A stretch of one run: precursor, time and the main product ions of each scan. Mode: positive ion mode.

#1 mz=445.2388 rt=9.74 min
Peak m/z	83.0847	107.9652	149.0196	165.0575	174.1037	213.1006	236.1731	284.9398	300.3601	309.1945	328.8150	341.1959	342.1890	353.2323	397.2589	399.2297	402.9759	412.4998	443.2540	443.3286	445.2439
INTENSITY	57	39	71	67	57	45	41	35	61	45	37	49	47	49	49	88	43	59	73	455	1000

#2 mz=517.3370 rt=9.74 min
Peak m/z	84.0435	98.9822	145.0472	147.0691	169.0271	173.0513	177.1048	183.0529	187.0553	201.0703	209.0156	267.1748	311.1302	313.2609	313.2867	314.2800	341.2831	380.2766	387.2382	399.2377	419.1052	421.2896	436.9644	439.3075	457.3314	473.2717	474.9857	476.9998	478.9577	479.3222	480.3279	514.3698	515.0012	515.1481	515.3541	517.3358
INTENSITY	22	24	55	28	19	33	36	66	25	28	20	21	46	24	41	46	21	28	25	31	20	50	23	34	25	28	23	25	24	212	22	38	24	25	1000	212

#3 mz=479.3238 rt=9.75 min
Peak m/z	98.9839	124.9373	159.1151	174.0756	185.0199	185.0814	239.0872	267.1469	267.1742	282.2663	311.1357	327.1108	421.2314	435.3525	436.3580	436.9636	437.3010	460.3123	468.1546	477.4137	479.3247
INTENSITY	416	46	26	31	28	36	33	32	139	31	89	37	26	179	26	31	32	32	31	50	1000

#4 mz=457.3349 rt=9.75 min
Peak m/z	119.0851	135.0785	267.8771	289.1490	291.1931	293.0660	351.2154	399.3045	411.2554	454.4015	455.3329
INTENSITY	822	800	578	511	445	511	578	400	733	1000	445

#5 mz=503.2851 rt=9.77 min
Peak m/z	153.1249	189.1306	228.0242	233.1728	277.1472	334.2067	400.2343	440.9734	457.1837	457.2795	458.2719	458.3514	459.8098	461.3690	484.4001	500.3549	501.2534	501.2870	501.3784	503.2816
INTENSITY	37	35	52	37	37	69	30	37	32	157	32	52	49	44	44	98	42	37	249	1000

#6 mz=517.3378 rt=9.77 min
Peak m/z	81.0306	84.0425	85.0486	98.9829	103.0360	115.0385	127.0359	129.0615	133.0743	159.0576	161.0432	183.0700	187.0615	188.0618	189.0675	201.0797	205.0604	239.2307	242.2948	244.0885	264.2677	311.2669	313.2726	314.2803	337.0829	341.2209	341.2693	349.1966	457.3076	479.3221	496.3333	499.3240	513.4235	514.4319	515.3593	517.3366
INTENSITY	57	83	65	226	107	79	152	53	63	91	83	79	87	71	71	61	79	57	73	55	59	79	392	160	59	53	198	63	55	382	55	81	71	65	1000	616

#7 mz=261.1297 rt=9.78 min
Peak m/z	158.0451	220.1693	261.1300
INTENSITY	68	68	1000

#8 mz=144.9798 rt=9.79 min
Peak m/z	104.0441	121.9654	123.9607	131.9610	144.9809
INTENSITY	35	1000	40	143	256

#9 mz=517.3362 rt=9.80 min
Peak m/z	84.0458	85.0996	97.0282	103.0409	109.0312	127.0335	127.1476	141.1300	148.9849	187.0478	196.1067	201.0777	205.0676	231.1748	234.0826	290.8184	313.2750	314.2006	341.2734	402.7480	435.3391	449.1961	470.2762	479.3256	481.2627	498.3694	499.3187	514.3738	515.3194	515.3537	517.3413
INTENSITY	137	59	45	45	69	49	47	41	67	37	47	137	43	67	59	61	382	45	190	37	51	51	37	47	39	37	37	88	355	1000	355

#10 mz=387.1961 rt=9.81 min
Peak m/z	230.0095	283.1511	285.1898	295.1964	311.1417	319.3071	321.3192	333.3193	341.1942	345.1873	384.3363	385.1722	385.2213	385.2502	385.2906	385.3548	387.1981
INTENSITY	54	50	70	79	41	48	39	47	192	35	37	64	97	287	320	41	1000

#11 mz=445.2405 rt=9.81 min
Peak m/z	111.1067	133.0813	165.0948	181.1044	227.0394	244.8614	245.2264	264.1932	275.1610	306.2873	368.2868	387.1964	389.2100	399.2445	401.1594	419.3945	422.6927	427.3652	428.1420	429.3592	442.3553	443.2246	443.2978	443.3303	443.3935	445.2394
INTENSITY	35	37	63	25	31	41	40	32	28	37	45	38	37	46	37	54	28	34	74	43	32	37	75	234	43	1000

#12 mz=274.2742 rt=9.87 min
Peak m/z	87.1066	106.0877	174.1309	216.1071	256.2710	274.2719
INTENSITY	45	65	36	74	102	1000

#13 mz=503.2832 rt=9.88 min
Peak m/z	101.0645	117.0923	140.0430	184.8888	241.1049	332.9812	343.1716	385.2756	399.2310	400.2386	437.1789	455.3707	457.1838	457.2756	500.3193	500.3413	500.5247	501.1127	501.2528	501.3269	503.2790
INTENSITY	38	46	57	36	42	44	42	31	40	34	34	50	46	243	36	46	75	57	59	144	1000

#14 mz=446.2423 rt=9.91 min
Peak m/z	80.9474	139.0656	149.1270	158.9628	190.9245	213.0058	215.1336	223.0492	276.8748	342.1669	357.1985	372.2413	373.3546	378.2196	383.4610	388.1223	390.2299	399.2347	400.2383	428.9850	443.2599	443.3272	443.7470	444.2391	444.3393	446.2479
INTENSITY	179	146	350	187	163	252	276	187	211	146	276	203	171	195	276	187	154	130	146	211	163	723	236	163	447	1000

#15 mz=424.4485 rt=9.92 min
Peak m/z	88.0458	90.9762	98.9777	99.1135	200.1991	226.9471	254.9746	256.2668	318.1869	359.0969	363.2113	370.1233	378.2947	406.3363	413.8395	422.2139	422.3072	424.4522
INTENSITY	55	125	110	45	162	62	57	65	55	52	57	77	50	47	45	45	42	1000

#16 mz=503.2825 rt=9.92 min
Peak m/z	84.0450	87.0451	173.0325	264.0120	266.2895	270.3185	285.1938	299.2597	427.2461	438.1966	443.2632	451.0830	457.2848	459.3796	461.3798	462.2226	464.9826	501.2549	501.3427	501.3787	503.2834
INTENSITY	46	60	67	60	42	60	60	44	50	52	35	50	87	33	42	54	87	44	121	164	1000

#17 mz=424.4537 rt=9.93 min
Peak m/z	97.0912	105.0684	107.0757	121.0989	123.1198	142.1232	160.0874	195.1277	200.1948	203.1222	206.0445	219.0993	224.1250	227.1992	240.1400	252.8772	257.1599	260.1547	281.1367	282.3079	337.1075	340.9425	363.2067	367.3287	379.3043	392.2159	407.3427	421.2032	422.2196	422.3802	424.4510
INTENSITY	31	27	32	35	41	41	26	30	44	34	22	44	31	26	30	30	27	57	35	34	35	31	59	30	143	26	37	21	59	35	1000

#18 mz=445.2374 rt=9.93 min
Peak m/z	169.0525	333.2778	341.2039	353.2140	355.1931	386.9870	388.1514	399.2302	399.2620	400.2441	443.2712	443.3321	443.3786	445.2406
INTENSITY	60	62	35	35	48	52	60	45	41	58	85	172	45	1000

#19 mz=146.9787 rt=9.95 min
Peak m/z	118.9602	123.9641	124.9613	131.9636	133.9647	146.9808
INTENSITY	45	1000	51	49	33	125

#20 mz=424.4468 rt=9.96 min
Peak m/z	85.0284	87.0459	90.9822	107.9664	137.0574	192.0916	195.0969	200.1998	205.1035	216.2061	222.0633	243.1370	256.2619	273.2456	356.1456	380.3140	402.9944	406.3170	416.2255	416.4926	422.2164	422.2410	422.3386	424.4483
INTENSITY	48	63	69	44	40	91	57	93	44	55	84	34	46	57	38	44	95	46	38	57	69	86	53	1000

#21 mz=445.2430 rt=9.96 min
Peak m/z	87.0432	89.0594	163.1461	251.0529	299.1678	353.2219	397.1364	399.2281	404.9662	442.2757	443.0221	443.3328	443.4143	445.2366
INTENSITY	68	36	36	93	41	79	48	258	61	52	48	111	84	1000

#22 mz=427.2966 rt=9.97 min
Peak m/z	83.0814	85.0280	90.9762	123.1220	138.9084	163.1137	165.0918	187.1123	192.8971	198.0089	201.1245	297.0877	321.9982	333.0514	369.3070	373.3037	380.8508	383.3494	407.2682	424.1915	424.4693	425.1594	425.2048	425.2635	425.3174	425.4581
INTENSITY	648	445	611	593	389	537	1000	574	463	315	352	556	296	296	371	426	389	463	408	445	648	982	352	333	371	945

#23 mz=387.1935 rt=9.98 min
Peak m/z	168.0747	170.1604	233.1973	283.1481	319.3214	341.1346	341.1757	341.1987	378.4595	385.2135	385.2572
INTENSITY	104	104	109	114	88	135	124	171	109	192	1000

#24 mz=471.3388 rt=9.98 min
Peak m/z	138.9039	272.8675	296.9048	302.9639	304.0303	308.1334	313.2753	324.7733	339.4089	404.9939	423.3212	430.3772	446.3058	469.2514	469.3689
INTENSITY	459	394	443	311	361	492	689	262	394	295	344	557	574	1000	869

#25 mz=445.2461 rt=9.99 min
Peak m/z	85.0248	179.0482	263.1607	265.2221	267.2682	341.1935	371.1901	399.2478	400.2325	443.3345	445.2402
INTENSITY	49	57	49	88	71	47	69	142	47	165	1000

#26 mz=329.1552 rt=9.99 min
Peak m/z	104.9914	128.9630	163.1129	200.8911	212.2412	217.1443	237.9139	262.0719	268.2476	282.2898	283.1497	327.2042	329.1556
INTENSITY	73	79	85	76	88	66	114	63	82	54	57	76	1000

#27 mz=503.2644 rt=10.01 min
Peak m/z	184.8939	215.0951	216.0371	220.0770	270.9714	333.1627	339.1556	399.2299	412.2573	415.2552	437.2364	457.2775	459.2810	469.3062	486.3605	500.1232	501.0051	501.2564	501.3065	501.3760
INTENSITY	283	150	159	248	177	266	186	504	142	266	239	1000	301	177	142	177	195	504	159	168

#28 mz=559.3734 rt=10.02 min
Peak m/z	81.0305	88.0465	158.9640	174.9839	177.0947	195.0864	203.1305	204.1310	234.1762	287.0040	314.2837	367.2584	373.0933	373.2463	377.2450	388.0182	388.2905	394.9478	415.2373	423.2561	425.2920	503.2645	508.0050	514.3488	515.3168	516.3119	551.3727	553.1178	556.3654	556.5597	557.3329	557.4079	557.5120	559.3790
INTENSITY	52	55	73	63	38	34	67	88	40	57	61	34	46	59	57	55	69	38	67	40	40	40	59	52	149	32	31	34	48	32	34	42	46	1000

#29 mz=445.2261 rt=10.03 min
Peak m/z	87.0442	96.0789	162.1220	175.1030	265.1679	283.1525	305.2983	360.0262	387.2049	399.2303	401.2346	402.9688	426.2739	442.3640	442.4014	443.3310
INTENSITY	223	144	223	245	209	165	216	129	180	835	173	137	115	295	281	1000

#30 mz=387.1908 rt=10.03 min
Peak m/z	175.0966	184.8835	253.1379	286.9903	318.9852	341.1906	344.2055	347.0216	349.0008	382.8758	385.1995	385.2563	385.2960
INTENSITY	214	129	200	229	178	914	129	150	129	114	143	1000	635

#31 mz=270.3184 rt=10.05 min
Peak m/z	85.0999	97.0987	104.0704	230.1368	251.2167	254.2447	270.3154
INTENSITY	91	71	98	54	81	64	1000

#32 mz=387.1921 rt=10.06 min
Peak m/z	89.0598	152.0775	232.9748	273.2548	283.1519	302.8187	317.2972	321.7918	327.1846	341.1946	342.2073	343.1880	368.2936	385.1787	385.2553	385.2943	385.3475	385.3981	387.1978
INTENSITY	33	26	27	21	32	23	24	64	32	66	24	21	21	25	193	170	50	38	1000

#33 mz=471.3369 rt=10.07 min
Peak m/z	85.1022	176.0666	231.2096	386.9780	405.1672	412.9896	425.2823	468.3034	468.4417	469.4380	471.3311
INTENSITY	47	35	56	35	45	60	30	58	34	71	1000

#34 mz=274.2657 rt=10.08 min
Peak m/z	106.0872	175.9063	256.2689	272.3174
INTENSITY	596	346	1000	807

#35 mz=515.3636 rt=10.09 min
Peak m/z	84.0440	211.1511	240.2433	256.2595	283.2625	313.2769	314.2765	326.9591	341.2662	344.2120	369.2350	399.2341	413.3945	435.3596	437.4344	446.9792	449.0578	457.3484	468.3670	469.2880	469.3447	475.3950	490.0281	491.2011	495.3769	497.4700	508.0818	512.3807	512.5135	513.4846	515.3561
INTENSITY	39	48	32	53	85	55	48	43	56	47	51	32	37	37	32	59	32	32	26	27	35	29	55	45	45	26	32	37	93	37	1000

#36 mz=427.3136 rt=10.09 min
Peak m/z	90.9768	127.1098	161.0596	164.1119	165.0939	191.1396	205.1231	227.1977	231.0641	259.1236	280.1479	289.2169	317.2401	334.0562	345.2083	368.1914	382.8589	384.9634	386.9882	425.0605	425.2771
INTENSITY	425	468	510	447	1000	617	595	681	425	340	617	383	575	425	447	532	404	702	340	595	468

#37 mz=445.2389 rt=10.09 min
Peak m/z	85.0310	90.9752	127.0360	135.1122	165.0907	187.0967	207.0601	249.1312	307.3053	309.3043	341.1901	342.1638	343.2031	356.2263	399.2382	401.4021	443.3358	445.2382
INTENSITY	51	65	63	51	60	76	54	114	74	49	107	54	60	65	157	40	380	1000

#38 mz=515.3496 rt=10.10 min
Peak m/z	117.9584	127.0398	153.0498	184.1164	184.9725	204.0666	240.1355	277.2113	283.2651	284.2625	327.2037	342.2199	345.1617	405.0221	408.2990	415.2065	445.2445	469.3093	512.2673	512.3917	512.5001	513.5149	515.3559
INTENSITY	40	49	30	45	44	44	68	45	95	34	51	53	45	45	34	36	53	78	32	42	34	30	1000

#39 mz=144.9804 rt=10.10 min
Peak m/z	119.0561	121.9660	131.9615	144.9799
INTENSITY	38	1000	164	215

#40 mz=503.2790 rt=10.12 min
Peak m/z	399.2291	408.0880	411.2616	418.9819	437.2000	447.2631	454.3400	457.2742	458.2889	471.3366	501.1909	501.3000	501.3480	503.2814
INTENSITY	34	26	42	39	31	40	54	26	42	45	25	40	104	1000

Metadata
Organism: Homo sapiens
MS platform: maXis impact HD
Material: stool (fecal swab)
Method: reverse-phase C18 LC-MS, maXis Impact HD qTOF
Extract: 90% ethanol-water
Data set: American Gut Phase 1 - Metabolomics
Accession: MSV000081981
